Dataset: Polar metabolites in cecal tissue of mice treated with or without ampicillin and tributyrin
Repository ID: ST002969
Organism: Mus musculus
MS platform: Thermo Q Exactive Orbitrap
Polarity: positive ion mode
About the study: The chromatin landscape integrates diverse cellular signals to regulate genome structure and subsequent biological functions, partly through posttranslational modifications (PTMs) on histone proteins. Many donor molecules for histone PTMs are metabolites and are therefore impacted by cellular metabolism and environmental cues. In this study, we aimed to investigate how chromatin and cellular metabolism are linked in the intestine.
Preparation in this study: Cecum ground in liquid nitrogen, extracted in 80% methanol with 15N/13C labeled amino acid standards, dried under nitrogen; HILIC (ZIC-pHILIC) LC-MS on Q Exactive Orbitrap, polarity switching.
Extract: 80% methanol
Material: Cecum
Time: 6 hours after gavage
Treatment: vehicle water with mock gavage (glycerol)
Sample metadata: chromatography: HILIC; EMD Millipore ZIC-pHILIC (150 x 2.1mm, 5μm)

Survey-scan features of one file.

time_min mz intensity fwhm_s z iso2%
10.05 204.087 3.3e6 48 1 -
10.05 116.070 1.9e6 19 1 -
10.05 130.050 1.8e6 15 1 -
10.05 166.086 8.5e5 19 - -
10.05 180.032 8.1e5 21 1 -
10.08 162.076 2.6e7 15 1 1
10.08 224.113 1.7e6 21 - -
10.08 84.044 8.3e5 17 1 -
10.24 129.138 9.1e5 36 1 -
10.27 88.112 2.4e6 17 1 -
10.27 188.128 8.9e5 21 1 -
10.30 112.050 5.2e6 17 1 -
10.30 244.093 4.6e6 17 1 -
10.30 148.097 1.9e6 25 1 -
10.30 204.134 9.2e5 21 1 -
10.31 487.179 2.8e6 13 1 4
10.40 178.134 1.0e7 15 1 -
10.43 108.081 3.1e6 11 1 -
10.43 88.076 2.0e6 111 - -
10.46 104.053 3.8e6 10 - -
10.53 150.058 4.0e7 15 1 6
10.53 104.070 2.5e7 29 1 -
10.53 156.072 1.1e7 17 - -
10.53 133.032 5.3e6 15 1 5
10.53 282.120 2.6e6 15 1 -
10.53 166.072 1.3e6 17 1 -
10.53 138.049 1.2e6 17 - -
10.56 212.095 1.5e7 101 1 -
10.56 205.097 1.1e7 15 1 1
10.56 141.066 3.9e6 19 1 -
10.56 188.070 3.9e6 15 1 -
10.56 109.063 9.9e5 17 - -
10.56 190.012 9.2e5 15 1 6
10.65 148.133 3.0e6 12 1 -
10.69 115.123 1.2e6 25 1 -
10.69 631.124 8.3e5 13 1 5
10.72 234.077 2.1e6 31 1 4
10.75 130.086 2.9e7 17 1 -
10.75 250.051 2.5e6 33 1 -
10.75 434.189 1.6e6 15 1 9
10.78 84.081 1.2e6 17 1 -
10.81 74.096 4.5e6 15 1 -
10.81 168.065 1.0e6 17 1 -
10.85 86.060 1.2e6 80 - -
10.85 213.123 1.0e6 50 - -
10.94 160.097 4.4e6 14 1 -
10.94 87.092 1.4e6 10 - -
10.94 59.060 1.2e6 61 - -
10.94 176.092 9.7e5 12 - -
10.98 116.070 1.9e8 12 1 -
10.98 118.086 2.7e7 13 1 -
10.98 122.084 1.8e7 10 - -
10.98 70.065 7.1e6 12 - -
10.98 100.112 4.7e6 17 1 -
10.98 72.081 4.3e6 17 1 -
10.98 124.100 2.3e6 15 - -
10.98 101.107 8.0e5 12 - -
11.01 58.065 2.5e6 6 - -
11.04 104.141 1.0e6 8 - -
11.07 73.003 5.2e6 13 - -
11.10 104.107 1.8e9 15 1 -
11.10 105.110 9.4e7 15 1 -
11.10 207.207 3.8e6 8 - -
11.10 59.073 1.2e6 13 - -
11.17 104.142 1.3e6 10 - -
11.23 265.112 1.1e6 13 - -
11.26 60.081 3.1e7 10 1 -
11.26 145.133 3.4e6 10 1 -
11.26 86.096 2.3e6 12 - -
11.30 284.099 2.7e6 14 1 -
11.30 267.134 2.0e6 19 1 -
11.30 126.102 1.2e6 10 - -
11.30 306.081 1.1e6 17 1 -
11.30 102.102 1.0e6 10 - -
11.30 87.092 9.3e5 10 - -
11.33 186.087 9.3e6 12 1 3
11.33 322.055 1.7e6 15 1 8
11.33 152.057 1.4e6 14 - -
11.36 212.095 1.0e7 17 1 -
11.36 170.092 9.1e6 15 1 -
11.36 171.113 2.3e6 23 1 -
11.36 198.087 1.3e6 15 - -
11.36 86.060 1.1e6 29 1 -
11.36 134.117 1.1e6 10 - -
11.36 107.052 9.1e5 8 - -
11.36 164.092 8.1e5 12 - -
11.39 90.091 1.7e7 10 1 -
11.39 143.081 1.6e6 15 1 -
11.39 124.087 8.5e5 17 - -
11.46 146.081 3.8e6 15 1 -
11.46 58.065 1.8e6 8 - -
11.55 106.086 9.3e6 12 1 -
11.59 162.112 5.1e8 17 1 1
11.59 160.133 9.1e7 17 1 -
11.59 58.065 3.0e6 10 - -
11.59 163.110 1.8e6 17 - -
11.62 59.073 9.5e5 15 - -
11.65 59.060 2.1e7 10 1 -
11.65 73.003 1.4e6 19 - -
11.68 146.117 6.6e7 15 1 -
11.72 161.092 9.3e5 15 - -
11.75 151.035 1.5e6 27 - -
11.75 189.123 1.4e6 19 - -
11.78 122.081 4.0e7 14 1 -
11.78 189.087 9.5e5 23 - -
11.81 190.107 2.8e6 19 1 -
11.84 196.097 9.6e5 17 1 -
11.88 208.060 9.7e5 19 1 -
11.91 114.066 1.4e6 103 - -
11.94 167.048 2.6e6 16 1 4
11.97 88.076 2.0e6 105 - -
12.01 134.081 1.0e6 43 1 -
12.07 118.086 1.5e7 21 1 -
12.07 131.118 1.1e6 12 1 -
12.10 104.070 1.6e7 33 1 -
12.10 182.081 1.1e7 14 1 -
12.10 212.095 9.9e6 31 1 4
12.10 86.060 1.4e6 29 1 -
12.10 100.075 1.3e6 23 1 -
12.14 139.050 2.2e6 27 1 -
12.14 192.108 2.1e6 14 - -
12.14 165.055 9.3e5 14 1 -
12.17 164.128 1.5e6 10 1 -
12.17 103.086 1.3e6 10 1 -
12.20 137.071 3.2e7 10 1 -
12.20 117.066 2.4e6 22 1 -
12.20 132.113 2.4e6 10 1 -
12.20 130.097 1.1e6 10 1 -
12.23 202.228 8.4e5 14 1 -
12.30 76.076 1.2e6 14 - -
12.43 160.076 2.0e7 18 1 -
12.43 177.102 1.4e7 18 1 -
12.43 164.092 1.4e6 16 1 -
12.46 175.108 4.5e6 14 1 -
12.46 184.060 3.3e6 16 1 -
12.46 154.050 1.3e6 14 1 -
12.49 188.103 1.1e6 16 1 -
12.53 170.092 3.0e6 16 1 -
12.53 216.098 2.2e6 12 1 -
12.53 132.102 1.4e6 22 1 -
12.53 172.072 1.3e6 14 1 13
12.59 59.060 1.4e6 29 1 -
12.63 188.092 1.9e6 14 1 -
12.72 234.077 8.9e5 22 1 5
12.76 174.087 8.7e5 17 1 -
12.85 280.092 6.9e6 11 1 -
12.85 296.066 5.4e6 11 1 7
12.85 385.129 2.4e6 11 1 -
12.85 276.191 1.9e6 12 1 -
12.89 362.083 2.0e6 15 - -
12.92 537.194 8.8e6 11 1 4
12.92 553.168 4.3e6 11 1 8
12.92 526.197 1.8e6 9 2 -
12.95 794.296 4.1e6 9 1 7
12.95 654.748 1.4e6 11 2 -
12.95 810.270 1.0e6 9 1 12
12.98 258.110 4.2e8 17 1 1
12.98 262.103 8.2e6 15 2 -
12.98 104.107 5.1e6 19 - -
12.98 284.106 3.6e6 20 1 -
12.98 261.605 2.0e6 15 - -
12.98 124.999 1.3e6 9 - -
12.98 271.165 1.2e6 15 - -
12.98 515.213 5.3e7 13 1 4
12.98 772.314 2.9e6 11 1 8
13.01 73.004 3.0e6 11 - -
13.01 283.110 9.7e5 19 - -
13.01 523.198 2.3e6 15 1 5
13.04 132.126 9.4e5 9 - -
13.04 646.281 4.5e6 11 1 5
13.04 668.264 8.7e5 13 1 5
13.07 389.179 1.5e7 13 1 3
13.08 777.351 9.5e5 13 1 8
13.14 651.318 1.4e6 13 1 5
13.14 520.248 1.3e6 15 1 3
13.16 132.027 1.3e6 17 - -
13.16 57.045 9.2e5 15 - -
13.19 133.080 7.0e7 28 1 1
13.19 133.074 1.7e7 28 1 -
13.19 72.055 1.2e6 24 - -
13.22 263.146 2.8e7 19 1 -
13.22 73.005 4.1e6 13 - -
13.22 230.096 1.5e6 28 - -
13.22 132.126 1.2e6 13 - -
13.23 525.285 1.4e6 13 1 3
13.26 132.077 1.6e9 28 - -
13.26 134.081 6.4e6 28 1 -
13.26 87.079 1.2e6 28 - -
13.26 57.045 8.0e5 10 - -
13.32 73.005 3.2e6 11 - -
13.32 154.059 1.1e6 13 - -
13.35 120.102 1.2e6 15 - -
13.35 132.027 9.2e5 8 - -
13.35 170.033 8.4e5 13 - -
13.38 132.127 8.4e5 11 - -
13.42 129.066 1.4e6 13 - -
13.45 90.055 8.7e7 15 1 -
13.48 168.077 1.0e7 13 1 1
13.48 94.062 8.0e5 15 - -
13.48 198.087 8.0e5 12 - -
13.51 120.065 3.3e7 15 1 1
13.51 102.055 5.2e6 15 1 -
13.51 74.060 2.9e6 15 1 -
13.51 125.076 2.0e6 13 - -
13.54 171.113 1.4e6 44 - -
13.61 146.092 2.6e6 15 1 -
13.61 189.123 2.2e6 15 1 -
13.61 176.092 2.2e6 15 1 -
13.61 160.108 1.9e6 15 1 -
13.61 88.076 1.8e6 52 - -
13.64 247.058 1.4e6 13 - -
13.64 262.128 8.7e5 13 - -
13.67 190.107 1.9e6 19 1 -
13.70 156.077 4.0e7 27 1 1
13.70 110.071 2.4e6 27 - -
13.74 349.117 1.2e7 13 1 4
13.74 165.088 7.9e6 27 - -
13.74 162.076 2.4e6 15 1 -
13.77 110.027 3.5e6 13 1 5
13.77 164.092 1.2e6 17 - -
13.80 248.113 1.4e6 13 1 -
13.83 175.108 1.4e6 13 1 -
13.83 204.087 1.1e6 13 1 -
13.86 322.106 1.3e6 11 1 -
13.86 213.098 9.2e5 34 - -
13.89 100.075 1.3e6 11 - -
13.93 104.070 2.9e7 17 1 -
13.93 87.044 5.4e6 15 1 -
13.93 86.060 4.9e6 17 1 -
13.99 225.123 7.3e6 17 1 -
14.05 118.086 2.3e7 21 1 -
14.05 101.060 2.9e6 19 1 -
14.05 100.075 2.4e6 17 1 -
14.08 147.076 3.2e8 23 1 1
14.08 126.022 1.9e8 17 1 4
14.08 130.050 9.8e7 21 1 1
14.08 84.044 1.3e7 21 1 -
14.08 251.036 9.7e6 13 1 10
14.08 167.048 6.1e6 17 1 5
14.08 143.048 3.7e6 17 - -
14.08 148.073 2.7e6 21 - -
14.08 73.005 1.6e6 11 - -
14.08 108.011 1.6e6 15 - -
14.08 127.021 1.6e6 17 - -
14.08 376.051 1.1e6 13 - -
14.09 501.066 2.4e6 13 1 16
14.09 626.081 1.3e6 17 1 24
14.12 176.092 9.4e6 15 1 -
14.12 101.071 5.4e6 21 1 -
14.12 171.076 3.4e6 19 1 -
14.15 290.134 2.3e6 15 1 -
14.15 118.061 9.7e5 6 - -
14.21 73.006 1.3e6 8 - -
14.24 187.144 9.6e5 19 1 -
14.27 255.097 9.6e5 38 - -
14.31 242.113 8.0e5 15 1 -
14.37 118.061 7.4e6 15 1 -
14.37 170.058 1.2e6 21 1 -
14.40 62.060 8.1e6 27 1 -
14.40 162.076 1.2e6 14 1 6
14.40 134.081 1.2e6 23 1 -
14.43 76.039 7.2e6 17 1 -
14.47 133.061 1.0e7 14 1 -
14.47 87.055 9.4e5 14 - -
14.50 120.102 1.7e6 129 1 -
14.50 228.098 1.3e6 14 1 -
14.50 100.112 9.5e5 101 - -
14.50 194.084 8.3e5 293 1 -
14.53 114.066 8.3e6 258 - -
14.53 246.156 9.1e5 15 1 -
14.56 136.062 8.7e5 57 - -
14.59 212.095 1.2e7 55 - -
14.66 261.144 1.4e6 17 1 -
14.66 542.068 8.4e5 15 1 4
14.69 332.562 3.4e6 17 2 -
14.69 136.061 2.2e6 7 - -
14.69 664.116 1.7e7 15 1 11
14.72 216.063 1.5e7 17 1 1
14.72 106.050 6.7e6 18 1 1
14.72 123.055 5.7e6 20 1 -
14.72 198.052 1.0e6 15 - -
14.75 348.070 4.5e7 15 1 2
14.75 113.071 1.4e6 18 - -
14.75 559.158 4.2e6 18 1 5
14.75 605.288 1.5e6 20 2 -
14.78 176.103 7.3e7 18 1 1
14.78 159.076 2.2e7 18 1 -
14.78 240.086 4.0e6 15 1 -
14.78 695.133 1.6e6 15 1 6
14.81 177.100 8.4e5 17 - -
14.84 251.069 2.5e6 15 1 5
14.93 205.082 1.1e6 13 1 -
14.97 308.091 5.7e7 15 1 4
14.97 179.048 8.2e5 15 - -
15.00 330.073 9.0e5 17 1 -
15.00 615.175 1.2e6 11 1 9
15.07 491.158 1.5e6 13 1 3
15.07 531.137 1.0e6 17 1 4
15.13 58.065 1.4e6 11 - -
15.13 513.140 8.0e5 17 1 4
15.16 367.139 1.1e7 13 1 2
15.19 184.073 3.5e8 23 1 1
15.22 262.051 1.8e6 29 - -
15.22 185.071 1.3e6 23 - -
15.22 73.006 9.1e5 34 - -
15.25 206.055 1.3e6 27 - -
15.28 151.625 1.5e7 19 2 -
15.28 73.006 1.2e6 13 - -
15.28 222.029 9.9e5 25 - -
15.32 148.060 2.5e8 17 1 1
15.32 130.050 3.5e7 17 1 -
15.32 102.055 1.3e7 17 1 -
15.32 154.074 1.1e6 17 - -
15.32 171.076 1.1e6 17 - -
15.32 149.057 1.1e6 17 - -
15.35 84.044 1.4e7 17 1 -
15.35 190.071 2.8e6 17 1 -
15.38 260.197 2.5e6 19 1 -
15.47 123.055 1.1e6 187 1 -
15.51 90.055 8.4e5 252 - -
15.54 162.076 4.9e6 13 1 -
15.60 245.113 1.7e6 15 1 -
15.63 134.045 2.2e7 17 1 1
15.63 88.039 3.7e6 17 1 -
15.63 116.034 1.3e6 17 1 -
15.67 489.115 8.7e6 13 1 3
15.73 176.055 1.0e6 15 1 -
15.73 384.115 8.0e5 17 1 -
15.79 276.119 1.7e6 13 1 2
15.86 173.021 8.1e6 15 1 1
15.86 205.082 2.3e6 15 1 -
15.86 98.984 2.0e6 15 - -
15.86 231.097 8.9e5 15 1 -
15.90 560.079 4.7e6 15 1 4
15.92 293.098 1.1e6 13 1 -
16.02 233.149 4.3e6 13 1 -
16.02 203.150 3.8e6 23 1 -
16.02 428.037 1.2e6 17 1 -
16.15 608.089 1.4e6 15 1 5
16.18 212.043 1.1e6 13 1 -
16.22 615.155 9.3e5 15 1 6
16.24 349.054 1.0e6 17 1 -
16.27 175.144 2.2e6 19 1 -
16.30 142.026 6.2e6 21 - -
16.40 242.642 2.9e6 18 2 -
16.43 250.051 9.0e5 17 1 8
16.54 625.159 1.1e6 10 1 7
16.56 338.076 1.5e6 14 1 -
16.63 223.075 8.4e5 19 1 -
16.89 189.160 3.2e6 19 1 -
17.05 329.098 1.1e6 15 1 -
17.37 364.065 2.3e6 15 1 2
17.37 296.098 1.3e6 19 1 2
17.50 327.596 1.4e6 16 2 -
17.63 246.181 6.4e6 21 1 1
17.76 277.103 1.4e6 16 1 -
18.05 60.056 8.0e6 48 - -
18.05 191.139 1.2e6 23 1 -
18.05 90.091 9.3e5 337 - -
18.08 86.909 8.4e5 25 - -
18.15 635.141 1.1e6 9 1 10
18.18 161.128 9.3e6 19 1 -
18.18 84.911 2.1e6 23 - -
18.21 651.115 4.7e6 11 1 17
18.28 613.159 2.2e7 15 1 10
18.30 307.083 6.3e6 15 2 -
18.33 250.051 5.3e6 19 1 7
18.65 94.929 1.7e7 25 - -
18.65 176.875 1.0e7 21 1 21
18.65 96.928 2.8e6 25 - -
18.69 122.924 1.6e6 29 1 16
18.85 160.901 6.1e6 14 1 14
18.88 78.956 5.4e6 17 - -
18.88 200.894 7.9e5 12 - -
18.94 144.927 8.3e6 15 1 7
18.98 184.920 1.4e6 15 1 7
19.10 198.956 2.0e6 19 1 -
19.10 196.941 1.5e6 19 1 -
19.10 158.964 1.0e6 23 - -
19.14 128.953 2.9e7 23 1 1
19.14 90.976 7.8e6 25 1 -
19.14 62.982 6.6e6 27 - -
19.14 168.946 4.0e6 21 1 1
19.14 234.918 2.0e6 19 1 -
19.14 236.933 1.4e6 19 1 -
19.14 264.928 8.4e5 19 1 -
19.20 64.016 5.7e6 31 - -
19.20 130.086 1.8e6 19 1 -
19.23 147.113 7.2e6 19 1 1
19.59 175.119 3.7e7 29 1 -
19.62 185.127 4.5e6 31 - -
19.68 212.095 4.0e6 454 1 -
22.70 188.176 9.9e5 42 1 -
26.72 88.112 1.1e6 479 1 -
26.75 102.128 8.3e5 668 - -
26.78 100.112 1.6e6 536 - -
26.92 276.196 1.6e6 16 1 1
26.98 172.133 9.3e5 62 1 -
27.05 90.091 3.9e6 8 1 -
